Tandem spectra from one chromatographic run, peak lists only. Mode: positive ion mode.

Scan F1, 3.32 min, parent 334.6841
m/z 86.096[8.7] 96.083[3.0] 115.087[2.0] 125.070[8.7] 133.061[2.2] 139.085[3.7] 141.102[18.3] 142.106[3.0] 156.101[32.3] 157.106[4.5] 166.086[3.3] 167.082[33.3] 168.086[3.8] 183.113[6.3] 183.149[6.7] 184.106[28.2] 185.109[2.6] 195.076[16.5] 201.124[100.0] 202.126[8.9] 212.103[43.1] 213.088[2.3] 213.110[2.6] 229.117[4.8] 229.154[39.0] 230.156[8.0] 239.139[9.8] 263.137[5.2] 264.135[6.1] 267.134[4.5] 308.164[2.0] 309.144[17.3] 326.175[2.4].

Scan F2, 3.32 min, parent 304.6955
m/z 100.022[21.8] 105.001[10.3] 110.074[2.2] 114.087[2.4] 127.122[2.1] 130.050[2.0] 136.089[9.2] 137.088[2.1] 140.016[2.3] 146.027[100.0] 153.144[2.3] 155.119[5.0] 181.130[2.5] 183.117[2.2] 185.113[3.6] 185.164[2.0] 211.987[2.1] 212.097[2.3] 213.110[3.8] 245.131[2.3] 250.173[2.8] 278.166[2.7].

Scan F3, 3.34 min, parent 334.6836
m/z 86.097[11.8] 113.108[3.6] 115.050[2.8] 115.087[3.9] 125.072[13.1] 139.088[5.9] 141.102[13.5] 142.086[4.7] 150.054[4.2] 156.102[26.8] 166.087[5.0] 167.083[33.6] 168.083[2.5] 183.113[3.5] 183.152[7.4] 184.107[18.6] 185.109[3.0] 195.078[21.9] 196.079[4.2] 201.123[100.0] 202.126[8.3] 203.131[2.8] 212.104[47.8] 213.088[4.7] 213.106[6.8] 229.118[5.8] 229.154[31.9] 230.159[7.1] 239.137[7.8] 263.139[5.6] 264.138[7.7] 267.133[6.3] 291.136[4.0] 309.146[15.2] 310.145[4.6] 326.174[4.0].

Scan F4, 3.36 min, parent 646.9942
m/z 171.114[10.9] 175.109[12.7] 199.112[15.1] 212.140[20.9] 217.081[15.3] 217.138[14.4] 226.123[20.1] 229.154[15.3] 230.112[100.0] 231.114[15.7] 244.093[12.7] 244.128[34.8] 256.145[16.8] 266.124[29.4] 272.160[12.0] 298.177[11.7] 314.172[11.3] 323.172[30.4] 331.161[30.6] 340.133[38.6] 342.136[14.6] 343.199[30.2] 358.143[21.5] 411.190[13.2] 419.230[16.3] 425.223[21.3] 428.216[99.3] 429.220[27.1] 447.225[28.9] 453.215[22.9] 471.229[21.8] 510.224[16.4] 628.293[10.4] 644.012[20.0] 644.311[44.9] 645.335[59.4].

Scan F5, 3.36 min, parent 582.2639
m/z 102.057[6.5] 116.072[4.9] 133.060[9.9] 141.100[5.3] 169.097[6.3] 169.132[7.6] 185.089[6.4] 186.125[22.3] 197.131[16.5] 200.139[5.5] 201.127[5.6] 203.099[8.6] 213.088[18.9] 215.140[23.3] 217.079[13.1] 217.126[5.6] 226.120[8.6] 226.155[5.7] 228.134[5.5] 229.154[22.0] 230.114[100.0] 231.112[10.9] 244.129[13.3] 245.105[6.7] 254.148[6.3] 272.162[15.9] 288.117[13.8] 310.210[17.7] 314.153[9.1] 357.215[5.2] 367.237[4.9] 385.241[5.4] 397.199[5.8] 466.308[6.2] 496.276[4.9] 534.221[11.3].

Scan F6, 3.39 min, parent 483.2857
m/z 86.095[3.0] 101.073[3.5] 110.069[2.0] 154.088[3.0] 156.073[2.1] 167.118[2.0] 169.132[2.6] 171.110[2.1] 183.146[11.4] 195.109[4.6] 211.146[22.4] 215.139[100.0] 216.143[9.7] 217.153[2.2] 229.152[3.3] 230.115[5.0] 272.165[2.5] 308.196[8.0] 310.671[2.1] 312.193[2.7] 316.187[4.7] 359.206[2.1] 391.230[5.6] 393.282[2.2] 409.247[5.8] 421.279[4.1] 481.262[2.8].

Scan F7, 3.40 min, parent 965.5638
m/z 133.061[3.8] 211.143[8.7] 230.115[22.8] 231.111[3.7] 244.132[5.1] 308.199[7.1] 326.205[4.0] 394.287[3.5] 421.245[3.5] 421.276[4.4] 422.278[3.7] 428.207[9.1] 429.221[4.2] 439.301[7.7] 440.245[3.6] 440.290[4.8] 477.225[3.6] 528.302[3.5] 545.275[3.8] 585.292[5.2] 638.361[6.6] 643.313[3.6] 650.391[10.8] 668.361[3.9] 710.417[9.2] 711.396[4.8] 723.432[5.5] 733.386[3.6] 751.442[23.1] 752.444[9.1] 755.421[3.4] 852.490[8.3] 853.479[4.0] 948.553[3.9] 962.917[3.6] 965.565[100.0].

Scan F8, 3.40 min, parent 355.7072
m/z 86.097[29.1] 127.087[21.2] 128.088[7.5] 155.080[24.3] 169.133[87.0] 170.134[10.1] 181.098[100.0] 182.100[7.6] 184.111[6.6] 185.166[34.7] 197.129[49.7] 198.120[6.5] 199.068[6.3] 199.109[44.0] 200.113[11.8] 209.093[81.7] 210.094[19.1] 213.156[11.1] 215.139[90.0] 216.143[16.7] 227.100[14.6] 253.156[9.7] 254.149[8.2] 255.137[9.4] 262.155[7.6] 267.099[6.9] 270.179[6.6] 272.158[15.7] 280.166[56.3] 281.163[13.6] 284.118[20.0] 300.158[15.4] 308.162[32.5] 310.211[10.8] 338.180[8.4] 354.207[10.6].

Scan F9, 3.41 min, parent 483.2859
m/z 86.097[5.8] 98.060[4.7] 101.069[4.4] 116.072[3.2] 126.053[3.6] 155.079[5.9] 167.079[3.5] 167.116[2.5] 167.153[2.4] 169.133[3.7] 171.118[4.0] 181.108[2.4] 183.148[24.3] 195.075[2.9] 211.144[18.7] 212.142[3.7] 213.085[2.5] 215.140[100.0] 216.143[8.2] 217.143[2.7] 245.112[5.5] 258.103[2.6] 280.207[4.0] 294.182[3.3] 308.198[6.2] 309.198[2.7] 316.189[3.8] 331.158[3.3] 365.182[3.7] 391.230[8.4] 393.284[2.4] 394.246[2.4] 409.246[6.1] 410.251[3.2] 426.241[2.4] 427.279[2.9].

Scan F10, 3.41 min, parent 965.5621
m/z 129.100[3.9] 182.074[4.3] 203.103[6.5] 211.147[6.6] 212.108[5.1] 215.139[12.1] 217.113[6.7] 230.116[24.7] 286.135[3.8] 314.185[3.9] 315.177[5.1] 329.178[4.1] 375.202[3.6] 376.221[4.1] 421.281[8.0] 428.209[5.2] 439.289[9.6] 522.325[6.6] 527.275[5.2] 528.289[8.2] 529.251[4.3] 541.303[4.0] 546.228[3.6] 620.318[6.5] 643.357[5.1] 650.408[7.7] 710.395[4.9] 731.826[4.1] 733.422[7.0] 734.463[4.3] 751.440[23.5] 752.437[11.1] 753.448[4.1] 852.494[5.3] 963.495[4.4] 965.569[100.0].

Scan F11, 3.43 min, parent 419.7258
m/z 86.097[4.1] 115.087[2.6] 120.081[4.4] 127.086[2.1] 133.063[7.6] 138.127[2.9] 155.082[38.0] 167.082[2.7] 183.149[44.5] 184.152[8.4] 211.142[5.5] 213.086[27.0] 214.090[2.5] 217.133[27.9] 218.135[3.1] 230.113[100.0] 231.116[14.6] 240.169[9.6] 245.130[23.3] 246.127[2.8] 247.131[2.2] 252.133[20.9] 253.136[2.3] 258.129[2.1] 285.202[3.3] 302.148[2.2] 314.185[4.0] 337.222[31.4] 338.228[6.6] 342.178[3.9] 365.219[12.3] 366.217[2.7] 371.206[2.6] 399.204[10.1] 400.200[3.4].

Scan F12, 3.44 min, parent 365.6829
m/z 84.079[4.3] 94.063[3.3] 101.068[2.6] 104.057[3.3] 107.059[2.2] 110.028[2.9] 116.074[4.8] 120.082[6.8] 122.063[4.3] 123.060[2.2] 129.103[7.2] 130.085[15.4] 131.091[3.7] 147.112[31.8] 148.115[2.9] 151.088[2.7] 167.082[100.0] 168.088[10.6] 193.110[3.2] 195.076[6.6] 200.116[3.3] 209.129[3.4] 215.082[4.4] 217.134[38.5] 218.142[7.7] 221.105[2.3] 226.155[10.2] 227.151[2.3] 238.136[4.6] 242.153[3.1] 244.165[82.0] 245.129[10.6] 245.167[6.6] 254.145[2.3] 257.091[4.9] 289.133[3.6].

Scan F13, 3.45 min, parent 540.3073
m/z 86.096[3.8] 126.092[2.2] 141.104[2.8] 155.119[4.6] 183.112[5.9] 200.139[71.4] 201.141[7.1] 211.142[3.0] 215.139[100.0] 216.141[13.0] 228.135[17.2] 229.137[2.8] 230.115[2.5] 280.202[2.1] 308.197[10.7] 316.186[8.6] 325.190[3.3] 331.156[2.4] 391.232[3.4] 409.244[8.4] 426.262[2.2] 519.295[3.3] 537.302[6.1].

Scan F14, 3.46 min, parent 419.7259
m/z 84.047[3.9] 110.069[6.6] 115.086[4.0] 116.070[4.3] 120.080[3.9] 126.062[5.4] 133.059[8.0] 155.082[60.2] 156.084[4.9] 172.115[3.8] 183.082[4.5] 183.149[48.4] 184.155[8.8] 186.094[4.0] 195.141[3.9] 196.056[3.7] 211.149[3.8] 213.088[35.6] 214.093[6.9] 217.132[26.8] 218.137[14.1] 224.140[9.1] 230.114[100.0] 231.118[17.1] 240.171[14.5] 245.131[35.7] 252.136[29.4] 253.139[5.0] 259.110[6.9] 269.164[7.1] 287.107[4.1] 337.225[40.2] 338.228[10.0] 365.219[19.8] 399.202[21.1] 400.205[5.1].

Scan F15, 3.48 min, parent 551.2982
m/z 126.053[4.0] 129.100[2.7] 130.051[4.0] 133.061[3.0] 141.102[12.7] 155.120[6.8] 182.085[2.7] 183.113[2.6] 184.113[2.7] 186.124[4.5] 195.109[2.6] 200.140[74.4] 201.124[7.6] 201.143[11.3] 213.123[3.4] 215.139[55.3] 216.144[7.3] 228.133[25.5] 229.154[19.2] 230.114[4.7] 230.160[2.7] 239.132[2.8] 250.118[4.0] 284.136[2.9] 316.186[4.1] 325.188[3.0] 326.207[100.0] 327.211[10.5] 340.157[3.0] 389.220[2.5] 397.217[3.5] 409.244[3.9] 410.252[2.5] 437.736[4.2] 438.235[3.3] 537.310[4.7].

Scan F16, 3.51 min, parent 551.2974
m/z 86.095[3.7] 116.072[3.8] 148.077[2.2] 155.084[3.0] 155.119[6.7] 167.119[4.1] 169.135[3.0] 178.086[2.2] 183.114[4.1] 195.110[4.4] 200.140[47.7] 201.124[8.8] 215.139[38.7] 216.139[7.3] 217.116[3.7] 228.135[15.1] 229.127[5.0] 229.154[18.6] 230.118[3.3] 244.126[3.3] 245.125[2.6] 247.111[11.4] 250.115[2.4] 263.144[2.4] 284.120[2.3] 308.201[3.6] 316.188[4.0] 326.208[100.0] 327.208[16.4] 328.210[2.6] 391.236[2.1] 395.190[2.1] 408.263[2.3] 437.731[3.3] 438.742[2.5] 549.244[2.7].

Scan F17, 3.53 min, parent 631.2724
m/z 120.079[4.9] 130.047[6.1] 130.067[3.5] 147.077[10.6] 155.083[4.1] 159.092[6.1] 181.099[4.3] 183.095[10.4] 183.150[3.9] 184.076[27.9] 185.078[10.6] 188.070[6.2] 211.143[5.3] 212.100[5.2] 213.090[3.6] 215.140[5.9] 223.070[5.0] 229.097[100.0] 229.154[5.3] 230.100[21.3] 240.094[3.7] 241.083[10.8] 244.127[10.8] 245.130[4.5] 255.149[3.8] 258.109[19.1] 259.111[5.5] 274.035[3.2] 276.119[10.4] 284.142[4.2] 328.163[7.3] 329.160[3.7] 330.205[7.7] 356.162[6.3] 375.184[4.1] 485.201[4.5].

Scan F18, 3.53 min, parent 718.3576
m/z 155.078[6.7] 183.149[11.7] 187.103[8.3] 195.111[8.6] 203.104[7.6] 211.145[7.3] 213.121[11.1] 215.141[7.8] 217.136[11.6] 218.135[7.1] 226.120[9.1] 230.111[17.8] 231.115[13.9] 243.139[6.9] 244.128[55.2] 245.132[22.7] 263.143[8.1] 264.142[9.0] 269.159[7.8] 273.121[7.7] 284.134[6.4] 326.200[11.3] 327.206[8.7] 328.168[7.0] 338.142[6.5] 341.184[100.0] 342.189[27.7] 344.125[8.6] 360.190[18.3] 379.193[6.2] 381.182[6.9] 428.214[10.4] 472.279[6.6] 475.241[6.3] 489.255[8.7] 716.416[13.5].

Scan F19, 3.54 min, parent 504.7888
m/z 116.071[2.2] 133.059[6.0] 136.073[4.8] 147.077[2.8] 166.058[3.2] 169.135[3.9] 185.167[2.6] 197.128[4.5] 198.129[4.3] 211.149[2.9] 213.087[20.5] 215.137[14.3] 216.142[6.1] 226.119[14.5] 229.155[8.4] 230.114[100.0] 231.115[12.2] 243.135[4.0] 244.164[2.7] 246.080[2.8] 258.104[2.3] 269.139[2.7] 272.162[2.3] 292.126[2.3] 307.174[2.4] 325.190[9.3] 329.182[2.6] 339.202[8.9] 342.192[2.7] 410.283[2.7] 438.279[2.8] 440.238[2.8] 468.246[10.1] 469.249[4.2] 502.269[3.0] 503.252[3.5].

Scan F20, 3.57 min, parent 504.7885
m/z 101.070[4.9] 116.071[3.5] 129.066[2.4] 133.060[6.5] 136.078[2.6] 155.083[4.6] 169.135[7.9] 173.128[2.3] 181.097[3.7] 197.129[11.0] 198.125[3.0] 213.088[13.5] 214.159[5.1] 215.140[16.2] 216.144[3.7] 217.131[2.6] 226.117[17.1] 227.120[4.1] 229.155[6.8] 230.113[100.0] 231.117[13.8] 232.121[2.6] 242.149[3.7] 243.133[2.9] 272.159[3.5] 275.109[2.3] 292.132[3.4] 325.191[6.2] 326.193[2.3] 339.202[7.8] 356.217[2.5] 360.200[2.4] 409.209[2.4] 438.272[7.3] 441.251[2.6] 468.240[9.2].

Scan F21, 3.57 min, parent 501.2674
m/z 86.097[5.0] 127.088[14.6] 136.075[20.0] 137.078[5.7] 146.025[5.8] 155.083[23.6] 169.141[9.6] 173.125[6.9] 181.096[26.2] 197.130[25.7] 211.146[6.0] 212.109[6.7] 213.087[5.0] 215.141[100.0] 216.139[15.2] 226.119[11.6] 229.158[13.4] 230.113[45.3] 245.125[5.5] 254.154[6.5] 255.131[10.3] 258.077[5.0] 258.112[8.7] 272.161[37.4] 273.165[5.5] 275.103[12.3] 280.161[6.7] 292.132[21.9] 293.134[8.5] 307.172[5.3] 310.218[8.4] 326.163[7.9] 421.170[21.3] 431.240[5.0] 451.213[7.3] 468.245[12.1].

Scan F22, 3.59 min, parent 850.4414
m/z 201.143[17.7] 212.136[6.0] 216.138[5.5] 217.119[10.2] 229.139[23.6] 230.112[42.0] 231.117[9.0] 244.138[10.0] 245.129[9.1] 257.127[54.1] 258.134[10.2] 261.091[5.7] 264.132[9.3] 323.166[6.3] 341.187[8.5] 349.226[25.4] 369.162[6.7] 377.224[8.9] 393.180[5.6] 395.207[6.1] 411.202[18.5] 428.216[9.6] 440.252[8.0] 441.259[8.3] 444.254[11.6] 490.242[6.4] 496.264[7.0] 522.259[5.3] 593.345[8.5] 606.318[17.6] 621.335[53.4] 622.349[22.1] 623.341[6.3] 640.374[5.8] 848.453[9.7] 850.446[100.0].

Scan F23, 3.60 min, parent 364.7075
m/z 86.071[12.6] 110.072[20.3] 114.095[11.9] 115.086[12.2] 116.068[12.1] 130.048[15.7] 141.048[11.7] 142.086[13.9] 143.114[15.2] 144.102[15.9] 154.067[12.1] 183.155[23.4] 197.102[51.6] 199.119[19.4] 211.127[22.3] 212.136[12.6] 217.134[15.7] 221.109[14.1] 227.174[23.0] 228.109[15.4] 228.143[16.6] 229.154[100.0] 230.112[12.1] 239.113[28.9] 240.126[14.1] 250.116[14.6] 255.171[45.9] 256.139[78.6] 257.153[19.4] 274.165[13.7] 286.180[22.5] 288.139[12.4] 300.122[12.2] 309.149[12.2] 313.142[11.7] 353.186[18.7].

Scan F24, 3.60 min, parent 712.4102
m/z 115.091[8.6] 133.059[7.7] 141.100[6.0] 147.113[8.5] 148.076[6.8] 154.090[6.0] 181.099[7.3] 183.123[8.3] 183.152[8.8] 186.122[14.4] 199.113[7.7] 212.098[8.0] 215.138[14.1] 216.122[9.1] 223.117[6.5] 226.120[6.6] 227.102[6.8] 229.101[6.9] 229.155[29.2] 230.116[9.0] 233.144[8.0] 244.132[6.4] 245.112[16.7] 272.158[7.2] 312.184[7.6] 326.212[6.2] 330.174[7.5] 360.165[6.2] 428.210[6.4] 439.255[6.0] 440.256[7.9] 444.241[6.7] 467.239[7.2] 599.312[7.3] 710.367[7.5] 712.410[100.0].

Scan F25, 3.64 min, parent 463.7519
m/z 84.044[2.7] 86.094[2.7] 98.062[4.1] 101.073[2.8] 120.080[3.9] 126.060[4.5] 148.062[3.9] 167.116[5.1] 169.134[7.2] 181.096[3.7] 195.112[9.2] 197.128[20.3] 208.112[3.9] 209.090[6.5] 217.133[13.7] 244.129[2.7] 245.115[100.0] 246.129[7.4] 284.119[2.8] 294.185[7.8] 295.185[3.6] 306.152[3.1] 314.188[4.5] 342.182[13.8] 343.190[4.3] 344.198[2.9] 355.164[6.2] 358.217[7.4] 375.241[6.8] 413.260[3.1] 427.268[6.9] 441.250[7.7] 442.247[3.9] 455.268[15.1] 456.271[3.9] 458.284[3.9].

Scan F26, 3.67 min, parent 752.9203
m/z 215.139[96.9] 216.143[11.9] 226.115[3.5] 230.113[13.8] 261.124[3.8] 263.139[4.2] 316.186[15.6] 331.167[3.8] 340.162[8.3] 341.166[4.4] 344.184[7.6] 385.242[4.0] 392.181[3.6] 425.252[4.5] 426.239[3.8] 430.212[3.4] 453.244[18.3] 454.240[6.9] 489.233[18.1] 490.243[4.7] 522.277[5.4] 523.267[3.5] 540.275[7.0] 541.279[4.8] 545.292[8.0] 588.300[10.7] 625.362[4.9] 635.349[18.7] 636.343[16.1] 637.337[6.6] 638.356[11.5] 639.358[4.3] 653.360[100.0] 654.363[30.6] 655.358[10.3] 751.364[45.9].

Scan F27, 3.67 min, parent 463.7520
m/z 84.083[4.3] 86.097[3.7] 101.071[4.7] 120.077[7.6] 167.122[5.0] 169.131[12.6] 171.112[4.7] 181.102[6.3] 195.115[6.8] 197.129[18.4] 198.122[4.0] 199.113[4.7] 209.091[7.6] 217.132[18.3] 218.132[4.8] 227.099[9.4] 229.152[7.5] 230.115[5.0] 233.165[6.6] 245.115[100.0] 246.114[12.9] 247.111[4.0] 271.175[3.8] 278.147[4.0] 342.187[15.4] 344.169[3.8] 344.196[3.8] 355.157[4.6] 356.144[4.1] 356.173[3.8] 358.212[9.0] 413.249[6.0] 427.279[9.1] 441.252[7.6] 442.243[4.9] 455.264[16.2].

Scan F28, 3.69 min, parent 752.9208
m/z 173.127[3.1] 215.139[100.0] 216.141[12.1] 226.115[6.0] 229.154[2.5] 230.114[6.5] 316.185[12.8] 317.187[3.3] 331.161[3.4] 340.166[4.6] 344.182[8.8] 425.252[2.3] 426.235[4.5] 453.246[17.9] 489.230[7.2] 490.230[2.3] 522.261[4.9] 537.298[3.2] 540.271[5.7] 541.284[3.6] 545.289[5.1] 550.279[3.0] 588.297[6.1] 620.337[2.6] 625.364[4.9] 635.349[15.2] 636.337[12.9] 637.339[3.5] 638.351[12.4] 639.355[4.3] 653.360[67.0] 654.361[21.5] 655.364[7.3] 689.440[4.0] 750.406[2.6] 751.362[18.4].

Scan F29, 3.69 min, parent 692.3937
m/z 86.097[13.6] 127.089[7.3] 155.083[26.0] 185.165[7.0] 209.095[11.3] 211.140[5.6] 215.139[100.0] 216.142[16.8] 223.158[10.1] 226.158[5.6] 229.154[32.5] 230.156[5.2] 235.109[6.6] 244.128[27.0] 245.126[6.4] 251.153[9.2] 255.168[9.1] 263.101[7.4] 268.163[5.0] 272.160[59.2] 273.162[9.1] 280.165[36.0] 281.166[5.1] 308.164[13.4] 385.245[11.0] 393.247[27.8] 394.255[7.4] 421.244[30.1] 422.251[7.6] 439.295[6.2] 440.241[5.5] 450.272[5.8] 478.265[35.4] 479.269[9.0] 689.434[7.7] 690.436[6.8].

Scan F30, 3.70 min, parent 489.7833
m/z 101.056[5.4] 103.062[4.9] 111.046[4.3] 148.060[7.2] 173.129[47.2] 183.149[14.4] 198.126[8.2] 201.125[12.1] 211.147[7.0] 213.120[9.3] 217.129[7.7] 226.118[35.9] 229.153[100.0] 230.111[9.6] 230.157[8.3] 241.116[5.0] 244.131[5.4] 246.138[6.6] 247.153[7.1] 297.154[4.5] 322.156[4.5] 322.191[4.6] 326.208[74.8] 327.212[22.3] 337.227[4.7] 340.160[48.2] 357.186[6.7] 372.208[5.1] 393.208[5.5] 409.218[4.6] 420.187[5.0] 425.249[16.2] 427.253[4.6] 436.218[4.4] 453.246[22.1] 454.250[5.0].

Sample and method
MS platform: maXis
Run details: setting: bioreactor; time: 24 h
Data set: Bile Acid Bioreactor Samples
